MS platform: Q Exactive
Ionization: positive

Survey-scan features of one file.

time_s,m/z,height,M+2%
732,341.069,6.8e5,5
732,338.065,6.3e5,-
735,364.098,6.4e5,-
751,483.992,1.4e6,3
752,133.097,5.3e5,-
772,161.129,5.2e5,-
777,306.075,1.7e6,4
791,523.998,1.3e6,3
814,147.113,6.9e5,-
816,130.086,7.8e5,-
817,155.127,4.6e6,-
817,137.104,1.9e6,-
817,146.165,7.7e5,-
834,344.058,4.8e6,3
834,665.128,7.9e5,6
834,360.032,6.3e5,6
836,322.076,8.2e6,2
836,304.066,6.7e5,-
837,366.040,4.8e5,-
845,175.119,5.0e7,-
845,118.086,1.7e6,-
847,185.127,2.2e7,-
847,184.124,9.0e5,-
847,176.116,7.0e5,-
847,197.101,6.4e5,-
933,144.982,5.7e5,-
935,171.113,4.7e5,-
958,144.982,6.8e5,-
980,144.982,7.0e5,-
980,89.107,4.8e5,-
991,171.149,5.9e5,-
997,144.982,7.2e5,-
1020,89.107,4.8e5,-
1030,165.087,1.0e6,-
1041,171.149,5.9e5,-
1044,89.107,6.2e5,-
1050,165.087,3.1e6,1
1050,118.086,1.4e6,-
1053,135.077,7.5e5,-
1084,89.107,6.5e5,-
1089,144.982,1.1e6,39
1089,72.081,5.3e5,-
1090,146.165,1.4e6,-
1099,128.993,7.8e5,-
1104,634.819,5.6e5,-
1104,848.719,5.3e5,-
1106,130.958,1.7e6,-
1106,341.885,1.4e6,-
1106,128.914,9.0e5,-
1106,128.991,8.5e5,-
1106,954.684,7.9e5,-
1106,643.837,6.9e5,-
1108,274.910,7.3e7,2
1108,380.874,2.5e7,2
1108,446.846,1.8e7,3
1108,552.811,9.1e6,4
1108,592.803,3.5e6,-
1108,698.791,3.1e6,-
1108,822.793,2.7e6,7
1108,720.774,2.0e6,-
1108,128.958,1.9e6,-
1108,826.739,1.1e6,-
1108,707.810,8.2e5,-
1108,128.960,7.5e5,-
1108,932.703,6.6e5,-
1108,601.847,6.4e5,-
1108,623.828,6.3e5,-
1108,603.820,6.0e5,-
1108,581.837,6.0e5,-
1108,605.791,5.6e5,-
1108,612.837,5.5e5,-
1108,128.961,4.9e5,-
1108,910.721,4.8e5,-
1109,234.917,9.3e7,1
1109,168.946,3.8e7,1
1109,318.899,2.0e7,-
1109,402.882,1.3e7,-
1109,424.864,1.1e7,3
1109,296.918,1.0e7,3
1109,486.864,7.8e6,4
1109,464.882,7.3e6,-
1109,570.846,6.1e6,-
1109,508.847,5.6e6,4
1109,380.899,5.2e6,-
1109,654.829,5.2e6,-
1109,632.846,5.2e6,5
1109,526.883,4.9e6,-
1109,592.829,4.8e6,5
1109,548.865,4.6e6,5
1109,530.829,4.4e6,-
1109,716.828,4.3e6,4
1109,614.810,4.2e6,-
1109,676.809,4.2e6,5
1109,636.792,4.1e6,6
1109,252.928,4.1e6,-
1109,658.773,3.9e6,5
1109,738.811,3.1e6,6
1109,800.811,2.9e6,-
1109,212.936,2.9e6,-
1109,420.866,2.4e6,-
1109,906.775,2.4e6,-
1109,884.793,2.2e6,-
1109,782.774,2.2e6,-
1109,760.792,2.0e6,-
1109,694.846,1.9e6,-
1109,610.864,1.9e6,-
1109,968.775,1.9e6,-
1109,804.758,1.5e6,-
1109,358.892,1.4e6,-
1109,990.758,1.4e6,-
1109,698.765,1.4e6,22
1109,358.918,1.3e6,-
1109,853.792,1.2e6,-
1109,742.756,1.2e6,-
1109,769.810,1.0e6,-
1109,811.802,1.0e6,-
1109,778.828,9.7e5,-
1109,342.886,9.2e5,-
1109,780.801,7.7e5,-
1109,842.800,7.1e5,-
1109,950.738,7.1e5,-
1109,864.783,6.7e5,-
1109,758.819,6.6e5,-
1109,895.784,6.5e5,-
1109,937.775,5.9e5,-
1109,674.837,5.7e5,-
1109,442.901,5.3e5,-
1109,718.801,5.2e5,-
1109,106.972,4.9e5,-
1111,128.953,2.7e8,1
1111,340.881,4.2e7,-
1111,486.838,1.1e7,3
1111,764.737,1.9e6,-
1111,354.895,1.8e6,-
1111,844.774,1.0e6,-
1111,274.935,9.5e5,-
1111,727.819,9.3e5,-
1111,791.792,6.6e5,-
1111,886.763,6.1e5,-
1111,948.765,5.3e5,-
1111,274.925,5.2e5,-
1111,833.784,5.0e5,-
1111,771.782,4.8e5,-
1112,208.938,7.4e6,-
1112,314.902,4.4e6,-
1112,928.758,1.4e6,-
1112,696.819,9.8e5,-
1112,665.819,7.6e5,-
1112,917.766,5.9e5,-
1112,875.775,5.8e5,-
1112,541.819,5.7e5,-
1112,539.847,5.2e5,-
1112,656.801,4.8e5,-
1114,128.948,2.1e6,-
1114,128.992,1.1e6,-
1114,685.828,9.6e5,-
1114,749.801,5.5e5,-
1115,234.905,6.5e5,-
1115,274.894,5.3e5,-
1115,234.908,5.1e5,-
1115,571.850,5.0e5,-
1118,128.993,8.4e5,-
1127,128.949,1.2e6,-
1128,144.927,7.9e5,-
1130,118.086,1.2e6,-
1136,146.165,1.3e6,-
1136,171.149,6.3e5,-
1139,356.855,7.2e5,6
1139,396.848,4.7e5,-
1140,250.891,2.6e6,7
1140,290.884,1.6e6,-
1142,144.928,1.3e7,7
1142,160.901,5.1e6,-
1142,184.920,1.8e6,7
1142,162.900,7.3e5,-
1145,78.956,1.5e6,-
1145,266.865,1.4e6,14
1145,306.858,7.2e5,-
1148,200.894,1.1e6,15
1151,160.901,1.1e7,15
1151,282.839,1.1e6,22
1154,216.868,8.1e5,22
1156,94.930,3.3e6,-
1156,298.813,9.4e5,29
1157,176.875,7.9e6,21
1157,96.928,5.1e5,-
1167,94.930,2.2e6,-
1181,144.928,1.5e6,-
1193,212.095,1.4e6,-
1193,118.086,1.2e6,-
1193,89.107,5.4e5,-
